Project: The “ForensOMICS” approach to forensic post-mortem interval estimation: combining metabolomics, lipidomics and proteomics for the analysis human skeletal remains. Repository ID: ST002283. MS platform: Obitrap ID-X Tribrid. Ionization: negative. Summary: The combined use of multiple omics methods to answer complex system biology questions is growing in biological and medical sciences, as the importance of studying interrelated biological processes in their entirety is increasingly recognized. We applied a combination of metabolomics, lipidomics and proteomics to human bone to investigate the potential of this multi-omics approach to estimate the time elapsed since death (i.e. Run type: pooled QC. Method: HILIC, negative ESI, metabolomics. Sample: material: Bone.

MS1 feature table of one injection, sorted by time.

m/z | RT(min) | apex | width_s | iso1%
1043.734 | 9.26 | 7.2e4 | 15 | -
640.624 | 9.26 | 4.4e4 | 6 | -
706.557 | 9.27 | 2.3e5 | 5 | 40
768.594 | 9.27 | 1.3e5 | 5 | 54
692.577 | 9.27 | 8.8e4 | 5 | 47
840.563 | 9.27 | 8.5e4 | 72 | -
771.611 | 9.27 | 7.4e4 | 6 | 60
752.547 | 9.28 | 2.0e5 | 5 | -
1002.764 | 9.28 | 1.5e5 | 30 | -
714.623 | 9.28 | 1.4e5 | 7 | 45
1059.728 | 9.28 | 1.1e5 | 11 | 51
1113.735 | 9.28 | 8.3e4 | 7 | 70
677.582 | 9.28 | 8.2e4 | 5 | 49
654.601 | 9.28 | 7.1e4 | 5 | 49
717.597 | 9.28 | 6.1e4 | 5 | 49
592.564 | 9.28 | 5.8e4 | 4 | -
712.607 | 9.28 | 4.6e4 | 5 | 66
1092.744 | 9.28 | 4.5e4 | 3 | -
734.584 | 9.28 | 4.4e4 | 17 | -
674.607 | 9.30 | 1.2e5 | 6 | 45
729.612 | 9.30 | 1.0e5 | 6 | 52
644.593 | 9.30 | 5.5e4 | 5 | -
704.596 | 9.30 | 5.2e4 | 10 | 59
1180.789 | 9.31 | 2.1e5 | 6 | 75
1044.738 | 9.31 | 5.4e4 | 3 | -
784.610 | 9.31 | 4.9e4 | 4 | -
954.709 | 9.33 | 8.0e4 | 8 | -
670.597 | 9.34 | 5.6e4 | 6 | 46
732.574 | 9.35 | 1.9e5 | 6 | 61
778.563 | 9.35 | 1.5e5 | 5 | 70
981.645 | 9.35 | 1.3e5 | 6 | 66
703.597 | 9.35 | 6.6e4 | 4 | -
1049.634 | 9.35 | 6.3e4 | 5 | 57
785.648 | 9.35 | 5.8e4 | 5 | -
975.629 | 9.35 | 5.6e4 | 5 | 55
926.711 | 9.35 | 4.8e4 | 5 | -
903.631 | 9.35 | 4.5e4 | 5 | -
835.645 | 9.36 | 6.1e4 | 4 | -
1003.774 | 9.37 | 1.1e5 | 44 | 59
953.704 | 9.37 | 9.5e4 | 16 | -
1018.759 | 9.38 | 1.0e5 | 27 | 94
780.564 | 9.38 | 6.4e4 | 18 | -
786.648 | 9.38 | 4.5e4 | 7 | -
1001.759 | 9.39 | 2.1e5 | 51 | -
761.623 | 9.39 | 1.3e5 | 5 | 45
783.644 | 9.39 | 7.2e4 | 5 | 49
727.643 | 9.40 | 1.2e5 | 5 | -
867.643 | 9.40 | 8.6e4 | 13 | -
880.607 | 9.40 | 7.4e4 | 5 | 74
858.611 | 9.40 | 6.1e4 | 3 | -
859.613 | 9.40 | 6.0e4 | 4 | -
830.669 | 9.43 | 5.7e4 | 4 | -
868.646 | 9.43 | 5.7e4 | 11 | -
906.707 | 9.44 | 8.0e4 | 21 | -
1020.775 | 9.44 | 4.9e4 | 10 | -
1017.755 | 9.46 | 1.5e5 | 34 | -
520.908 | 9.48 | 9.6e4 | 27 | -
728.642 | 9.48 | 9.3e4 | 9 | 42
1006.796 | 9.48 | 7.4e4 | 7 | -
893.662 | 9.49 | 1.3e5 | 12 | 68
759.522 | 9.49 | 9.5e4 | 72 | -
740.637 | 9.49 | 8.6e4 | 5 | 53
667.605 | 9.49 | 7.9e4 | 4 | -
504.863 | 9.49 | 6.8e4 | 15 | -
588.895 | 9.49 | 5.7e4 | 26 | -
939.748 | 9.49 | 5.6e4 | 12 | 58
1012.766 | 9.49 | 4.6e4 | 10 | -
1033.788 | 9.50 | 2.4e5 | 14 | 60
965.763 | 9.50 | 2.1e5 | 13 | -
700.599 | 9.50 | 1.8e5 | 5 | 57
1025.762 | 9.50 | 1.2e5 | 33 | -
630.557 | 9.50 | 7.3e4 | 6 | 54
704.618 | 9.50 | 6.7e4 | 14 | -
778.615 | 9.50 | 5.5e4 | 5 | -
824.607 | 9.50 | 5.4e4 | 5 | -
919.597 | 9.50 | 5.0e4 | 14 | 84
877.552 | 9.50 | 4.5e4 | 31 | -
1008.710 | 9.51 | 9.6e4 | 5 | 79
1154.711 | 9.51 | 8.9e4 | 5 | 57
874.696 | 9.51 | 8.8e4 | 5 | 59
1043.772 | 9.51 | 5.0e4 | 20 | 68
910.656 | 9.52 | 5.2e4 | 6 | -
693.620 | 9.53 | 8.4e4 | 7 | 35
832.642 | 9.53 | 6.2e4 | 5 | -
966.767 | 9.55 | 1.3e5 | 13 | -
708.612 | 9.55 | 1.2e5 | 5 | 58
674.583 | 9.55 | 8.0e4 | 5 | 48
1026.765 | 9.55 | 7.1e4 | 27 | -
627.558 | 9.55 | 4.4e4 | 5 | 56
514.891 | 9.56 | 1.7e5 | 31 | -
695.592 | 9.56 | 1.5e5 | 5 | 45
847.686 | 9.56 | 7.1e4 | 5 | 51
650.866 | 9.56 | 6.1e4 | 27 | -
792.578 | 9.56 | 6.0e4 | 3 | 62
698.584 | 9.56 | 4.3e4 | 5 | 43
582.878 | 9.57 | 9.9e4 | 29 | -
885.703 | 9.58 | 2.3e5 | 6 | 44
726.623 | 9.58 | 1.9e5 | 5 | 47
682.595 | 9.58 | 1.7e5 | 6 | 48
670.573 | 9.58 | 1.4e5 | 5 | 42
782.610 | 9.58 | 8.7e4 | 4 | 46
746.590 | 9.58 | 8.4e4 | 6 | 60
983.752 | 9.58 | 7.9e4 | 20 | -
716.593 | 9.58 | 6.9e4 | 4 | -
436.875 | 9.58 | 6.5e4 | 24 | -
442.892 | 9.58 | 6.3e4 | 29 | -
668.614 | 9.58 | 5.9e4 | 5 | -
510.879 | 9.58 | 5.0e4 | 16 | -
1028.780 | 9.58 | 5.0e4 | 46 | -
954.699 | 9.58 | 4.5e4 | 4 | -
781.567 | 9.58 | 4.3e4 | 19 | -
704.594 | 9.59 | 1.6e5 | 4 | 51
969.751 | 9.59 | 1.5e5 | 22 | -
1017.794 | 9.60 | 1.6e5 | 14 | -
997.779 | 9.61 | 7.6e4 | 17 | -
720.572 | 9.62 | 7.4e4 | 5 | -
1063.759 | 9.62 | 5.5e4 | 18 | -
654.593 | 9.63 | 1.4e5 | 5 | -
1018.797 | 9.63 | 1.1e5 | 11 | -
876.677 | 9.63 | 6.7e4 | 5 | -
1193.605 | 9.63 | 4.7e4 | 6 | -
799.663 | 9.64 | 2.3e5 | 5 | 53
970.756 | 9.64 | 1.0e5 | 19 | -
1125.618 | 9.64 | 8.0e4 | 5 | -
944.660 | 9.64 | 5.2e4 | 4 | -
852.609 | 9.64 | 4.4e4 | 3 | -
872.679 | 9.65 | 1.9e5 | 5 | 51
917.647 | 9.65 | 1.7e5 | 5 | 59
1057.632 | 9.65 | 1.3e5 | 6 | 67
793.653 | 9.65 | 1.1e5 | 5 | 54
640.586 | 9.65 | 9.8e4 | 5 | -
985.633 | 9.65 | 8.7e4 | 6 | 57
1131.636 | 9.65 | 7.4e4 | 6 | 52
730.525 | 9.65 | 7.0e4 | 4 | 63
1048.768 | 9.65 | 4.7e4 | 15 | -
1063.649 | 9.66 | 1.7e5 | 5 | 57
742.654 | 9.66 | 1.2e5 | 5 | 52
973.665 | 9.66 | 1.0e5 | 5 | 63
911.653 | 9.66 | 5.8e4 | 5 | 39
1053.621 | 9.66 | 4.4e4 | 5 | 72
1126.624 | 9.67 | 5.1e4 | 5 | -
955.767 | 9.67 | 4.7e4 | 7 | -
819.669 | 9.67 | 4.5e4 | 7 | 77
1047.765 | 9.68 | 1.0e5 | 13 | -
1006.797 | 9.68 | 9.0e4 | 14 | -
674.607 | 9.69 | 6.2e4 | 5 | -
771.636 | 9.70 | 1.0e5 | 5 | 51
712.643 | 9.70 | 5.6e4 | 5 | -
748.620 | 9.71 | 1.1e5 | 5 | 49
1021.787 | 9.72 | 6.3e4 | 28 | -
648.591 | 9.73 | 6.7e4 | 5 | 43
605.586 | 9.73 | 6.0e4 | 5 | -
714.415 | 9.74 | 5.1e4 | 35 | -
517.298 | 9.74 | 5.0e4 | 16 | -
917.705 | 9.75 | 5.6e4 | 8 | 61
650.866 | 9.76 | 7.0e4 | 14 | -
926.732 | 9.77 | 1.1e5 | 10 | 33
796.594 | 9.77 | 9.5e4 | 38 | -
1027.776 | 9.77 | 7.7e4 | 42 | -
1019.770 | 9.77 | 7.2e4 | 14 | -
588.895 | 9.77 | 5.7e4 | 18 | -
644.849 | 9.77 | 5.6e4 | 15 | -
744.626 | 9.77 | 5.4e4 | 5 | 55
1005.792 | 9.78 | 1.4e5 | 14 | -
966.727 | 9.78 | 1.2e5 | 11 | -
939.707 | 9.78 | 8.1e4 | 11 | -
943.722 | 9.79 | 5.8e4 | 9 | 62
754.654 | 9.80 | 1.7e5 | 5 | 41
654.602 | 9.80 | 8.7e4 | 5 | 34
724.643 | 9.80 | 6.7e4 | 5 | 73
780.565 | 9.80 | 6.3e4 | 9 | -
878.554 | 9.80 | 4.9e4 | 10 | 49
846.656 | 9.81 | 1.8e5 | 4 | 64
924.672 | 9.81 | 1.6e5 | 5 | 66
928.725 | 9.81 | 4.9e4 | 6 | -
1012.793 | 9.81 | 4.8e4 | 19 | -
992.659 | 9.81 | 4.6e4 | 5 | 52
869.662 | 9.83 | 5.3e4 | 15 | -
786.626 | 9.84 | 1.2e5 | 5 | 47
690.602 | 9.84 | 7.4e4 | 3 | 53
728.537 | 9.84 | 7.3e4 | 6 | 56
705.595 | 9.84 | 6.0e4 | 3 | 43
731.629 | 9.85 | 2.4e5 | 5 | 55
646.610 | 9.85 | 1.8e5 | 5 | 45
698.627 | 9.85 | 1.6e5 | 5 | 40
822.574 | 9.85 | 1.1e5 | 5 | 53
750.575 | 9.85 | 1.0e5 | 5 | 49
758.594 | 9.85 | 9.6e4 | 5 | 55
692.397 | 9.85 | 4.6e4 | 3 | -
818.563 | 9.85 | 4.6e4 | 3 | -
981.736 | 9.86 | 1.4e5 | 32 | -
828.592 | 9.86 | 1.2e5 | 5 | 51
880.695 | 9.86 | 6.9e4 | 9 | -
726.539 | 9.86 | 6.5e4 | 4 | 56
693.563 | 9.86 | 5.8e4 | 3 | -
640.578 | 9.88 | 1.0e5 | 4 | 46
864.612 | 9.88 | 8.8e4 | 4 | -
702.521 | 9.88 | 7.0e4 | 5 | -
843.618 | 9.88 | 6.7e4 | 3 | -
767.649 | 9.88 | 5.8e4 | 5 | 53
682.630 | 9.89 | 1.6e5 | 5 | 59
620.594 | 9.89 | 1.5e5 | 5 | 27
745.629 | 9.89 | 1.2e5 | 5 | 47
802.580 | 9.89 | 1.0e5 | 6 | -
832.666 | 9.89 | 7.0e4 | 6 | -
842.615 | 9.89 | 7.0e4 | 5 | -
732.579 | 9.89 | 6.8e4 | 6 | -
841.564 | 9.89 | 6.1e4 | 8 | -
940.793 | 9.89 | 5.6e4 | 8 | 48
914.780 | 9.89 | 5.5e4 | 5 | -
708.607 | 9.89 | 4.9e4 | 6 | -
1045.699 | 9.89 | 4.9e4 | 21 | -
1077.776 | 9.89 | 4.8e4 | 8 | -
1086.745 | 9.89 | 4.5e4 | 6 | -
705.612 | 9.90 | 1.5e5 | 5 | 53
696.612 | 9.90 | 8.0e4 | 4 | 68
796.558 | 9.90 | 7.0e4 | 5 | -
1021.774 | 9.90 | 6.9e4 | 4 | 68
724.560 | 9.90 | 6.4e4 | 5 | 56
679.579 | 9.90 | 5.8e4 | 4 | -
719.639 | 9.91 | 5.5e4 | 6 | -
661.763 | 9.91 | 5.1e4 | 5 | -
671.493 | 9.91 | 4.7e4 | 5 | -
1011.793 | 9.92 | 1.6e5 | 17 | -
873.703 | 9.93 | 2.2e5 | 6 | 55
909.735 | 9.93 | 1.2e5 | 8 | 63
895.677 | 9.94 | 2.1e5 | 10 | 59
726.659 | 9.97 | 2.1e5 | 5 | 58
577.529 | 9.97 | 8.4e4 | 5 | 43
789.654 | 9.97 | 5.2e4 | 5 | 49
908.638 | 9.97 | 4.9e4 | 7 | -
898.680 | 9.97 | 4.9e4 | 14 | -
840.651 | 9.98 | 1.7e5 | 5 | 52
719.566 | 9.99 | 5.8e4 | 97 | -
967.778 | 10.02 | 8.3e4 | 10 | 63
974.728 | 10.03 | 1.2e5 | 11 | -
696.604 | 10.03 | 1.1e5 | 5 | -
1025.722 | 10.04 | 5.1e4 | 5 | -
982.739 | 10.05 | 8.8e4 | 24 | -
1007.753 | 10.05 | 4.7e4 | 11 | 82
684.604 | 10.07 | 1.0e5 | 6 | 69
755.460 | 10.09 | 1.7e5 | 83 | 68
738.659 | 10.09 | 1.2e5 | 5 | 52
658.589 | 10.10 | 1.4e5 | 4 | 49
941.740 | 10.13 | 8.5e4 | 12 | 75
915.726 | 10.13 | 6.0e4 | 11 | 62
780.631 | 10.14 | 1.1e5 | 5 | 61
729.634 | 10.14 | 6.6e4 | 6 | 48
981.790 | 10.14 | 6.2e4 | 13 | 52
700.599 | 10.17 | 1.3e5 | 5 | 40
732.626 | 10.17 | 7.4e4 | 5 | 57
719.628 | 10.18 | 6.6e4 | 6 | 59
794.595 | 10.19 | 1.7e5 | 6 | -
634.610 | 10.19 | 5.3e4 | 4 | -
945.736 | 10.20 | 1.4e5 | 11 | 64
887.720 | 10.20 | 1.4e5 | 6 | 59
774.624 | 10.20 | 5.8e4 | 6 | -
803.595 | 10.20 | 5.1e4 | 10 | 50
718.853 | 10.20 | 4.9e4 | 13 | -
650.866 | 10.23 | 5.8e4 | 15 | -
369.239 | 10.24 | 1.0e5 | 29 | -
572.850 | 10.24 | 5.2e4 | 15 | -
786.680 | 10.24 | 2.0e5 | 5 | 43
953.760 | 10.24 | 1.6e5 | 12 | 66
776.651 | 10.24 | 7.9e4 | 5 | 41
881.704 | 10.26 | 7.5e4 | 11 | 66
841.726 | 10.26 | 4.6e4 | 9 | 62
909.727 | 10.27 | 1.3e5 | 14 | -
964.786 | 10.27 | 1.0e5 | 11 | 34
937.765 | 10.29 | 1.7e5 | 13 | 59
1038.822 | 10.29 | 7.0e4 | 15 | -
368.245 | 10.29 | 6.7e4 | 31 | -
510.879 | 10.29 | 5.9e4 | 14 | -
676.622 | 10.30 | 8.1e4 | 5 | 52
782.685 | 10.30 | 6.5e4 | 5 | 47
757.461 | 10.33 | 6.6e4 | 43 | -
659.633 | 10.35 | 4.6e4 | 9 | 67
817.726 | 10.36 | 8.7e4 | 6 | 59
863.732 | 10.37 | 4.8e4 | 6 | 57
976.744 | 10.38 | 1.8e5 | 12 | -
912.603 | 10.38 | 1.4e5 | 20 | 77
865.586 | 10.38 | 1.3e5 | 102 | -
1037.819 | 10.38 | 1.0e5 | 15 | -
710.620 | 10.38 | 9.4e4 | 5 | -
797.506 | 10.38 | 8.3e4 | 75 | -
704.654 | 10.38 | 6.2e4 | 4 | 40
1061.827 | 10.38 | 4.9e4 | 10 | 33
726.659 | 10.39 | 2.0e5 | 5 | 53
833.652 | 10.39 | 1.7e5 | 53 | -
791.605 | 10.39 | 1.6e5 | 60 | 71
652.623 | 10.39 | 1.5e5 | 5 | 44
717.567 | 10.39 | 4.5e4 | 6 | 56
867.589 | 10.39 | 4.5e4 | 22 | -
746.641 | 10.41 | 1.1e5 | 5 | 53
975.744 | 10.42 | 9.5e4 | 12 | -
824.658 | 10.42 | 5.2e4 | 5 | 48
983.752 | 10.43 | 1.9e5 | 35 | 63
985.766 | 10.43 | 1.6e5 | 24 | 63
843.741 | 10.43 | 8.0e4 | 14 | -
692.618 | 10.43 | 7.5e4 | 4 | 42
798.509 | 10.43 | 5.1e4 | 73 | -
759.613 | 10.43 | 4.4e4 | 12 | -
954.649 | 10.44 | 1.6e5 | 21 | 85
937.626 | 10.44 | 1.4e5 | 12 | -
760.611 | 10.44 | 1.3e5 | 5 | 45
834.654 | 10.44 | 1.0e5 | 20 | 35
838.615 | 10.44 | 9.8e4 | 132 | 38
866.590 | 10.44 | 9.3e4 | 86 | -
752.591 | 10.44 | 9.2e4 | 6 | -
942.809 | 10.44 | 7.2e4 | 3 | 70
1044.700 | 10.44 | 6.3e4 | 11 | -
724.644 | 10.44 | 5.9e4 | 5 | 50
668.610 | 10.44 | 5.7e4 | 7 | 61
848.670 | 10.44 | 5.3e4 | 16 | -
694.865 | 10.44 | 5.0e4 | 2 | -
895.579 | 10.44 | 4.9e4 | 39 | -
793.608 | 10.44 | 4.7e4 | 7 | -
981.673 | 10.44 | 4.5e4 | 15 | -
648.625 | 10.45 | 2.2e5 | 5 | 53
824.591 | 10.45 | 1.5e5 | 5 | 42
788.641 | 10.45 | 1.2e5 | 6 | 63
830.607 | 10.45 | 1.2e5 | 5 | 43
823.540 | 10.45 | 7.0e4 | 52 | 63
707.610 | 10.45 | 6.0e4 | 5 | 59
728.554 | 10.45 | 5.7e4 | 6 | 41
860.698 | 10.45 | 5.2e4 | 5 | -
689.487 | 10.46 | 1.6e5 | 4 | -
699.837 | 10.46 | 1.6e5 | 4 | -
690.479 | 10.46 | 7.5e4 | 3 | -
700.852 | 10.46 | 7.4e4 | 3 | -
1021.824 | 10.49 | 1.1e5 | 12 | 60
800.696 | 10.50 | 1.2e5 | 4 | 53
359.261 | 10.50 | 6.6e4 | 4 | -
677.549 | 10.52 | 1.8e5 | 5 | 47
943.757 | 10.52 | 1.3e5 | 9 | 62
917.742 | 10.52 | 7.6e4 | 10 | 56
692.654 | 10.53 | 4.3e4 | 5 | 68
605.560 | 10.56 | 4.3e4 | 5 | 46
947.752 | 10.57 | 1.2e5 | 13 | 58
766.690 | 10.60 | 6.8e4 | 5 | 46
699.623 | 10.61 | 9.8e4 | 5 | -
725.639 | 10.61 | 5.1e4 | 5 | 45
776.636 | 10.61 | 4.7e4 | 5 | -
700.619 | 10.62 | 8.6e4 | 4 | 40
686.620 | 10.64 | 2.0e5 | 4 | 43
740.675 | 10.65 | 2.0e5 | 5 | 53
730.646 | 10.65 | 4.8e4 | 5 | 53
909.733 | 10.66 | 1.5e5 | 10 | 59
770.685 | 10.68 | 8.9e4 | 5 | 49
877.553 | 10.69 | 5.8e4 | 38 | -
738.659 | 10.69 | 5.8e4 | 4 | 56
833.563 | 10.69 | 5.4e4 | 35 | -
899.708 | 10.69 | 5.3e4 | 12 | -
692.654 | 10.69 | 4.6e4 | 5 | -
698.620 | 10.70 | 2.0e5 | 5 | -
710.655 | 10.71 | 1.0e5 | 6 | 19
979.761 | 10.74 | 7.7e4 | 21 | -
978.758 | 10.78 | 1.1e5 | 17 | -
1011.783 | 10.78 | 4.9e4 | 20 | -
844.700 | 10.81 | 4.7e4 | 5 | 81
832.563 | 10.82 | 1.2e5 | 68 | -
987.783 | 10.83 | 2.3e5 | 18 | 72
891.762 | 10.84 | 1.7e5 | 6 | 58
754.547 | 10.85 | 1.6e5 | 47 | -
865.747 | 10.85 | 5.9e4 | 5 | 58
781.684 | 10.85 | 5.8e4 | 6 | 60
913.743 | 10.85 | 5.2e4 | 6 | 78
819.740 | 10.86 | 9.6e4 | 5 | 66
754.690 | 10.89 | 6.7e4 | 5 | 56
844.736 | 10.91 | 6.2e4 | 6 | -
845.633 | 10.91 | 4.7e4 | 41 | -
784.701 | 10.92 | 1.3e5 | 5 | 48
774.672 | 10.92 | 5.8e4 | 5 | 54
680.654 | 10.93 | 1.6e5 | 5 | 51
712.635 | 10.96 | 2.5e5 | 5 | 42
739.655 | 10.98 | 5.2e4 | 5 | 47
731.596 | 10.99 | 5.9e4 | 4 | 46
831.561 | 11.00 | 1.9e5 | 74 | -
755.544 | 11.00 | 1.5e5 | 47 | 52
648.368 | 11.04 | 6.6e4 | 53 | -
781.569 | 11.04 | 5.6e4 | 48 | -
576.861 | 11.05 | 1.1e5 | 86 | -
794.721 | 11.08 | 6.8e4 | 6 | 65
820.736 | 11.08 | 5.6e4 | 6 | 67
656.883 | 11.08 | 4.5e4 | 60 | -
784.693 | 11.09 | 4.8e4 | 3 | -
937.763 | 11.10 | 5.3e4 | 12 | -
964.786 | 11.12 | 1.3e5 | 14 | 43
989.792 | 11.12 | 7.1e4 | 45 | 61
953.754 | 11.13 | 1.0e5 | 10 | 68
768.706 | 11.14 | 1.3e5 | 5 | 63
758.676 | 11.14 | 5.3e4 | 6 | 62
724.680 | 11.15 | 9.4e4 | 6 | 47
846.752 | 11.17 | 9.5e4 | 7 | 57
955.755 | 11.17 | 5.0e4 | 11 | 56
828.706 | 11.25 | 1.5e5 | 5 | 57
818.677 | 11.25 | 6.7e4 | 5 | 52
424.909 | 11.25 | 4.7e4 | 151 | -
919.597 | 11.29 | 5.8e4 | 22 | -
944.621 | 11.29 | 4.5e4 | 18 | -
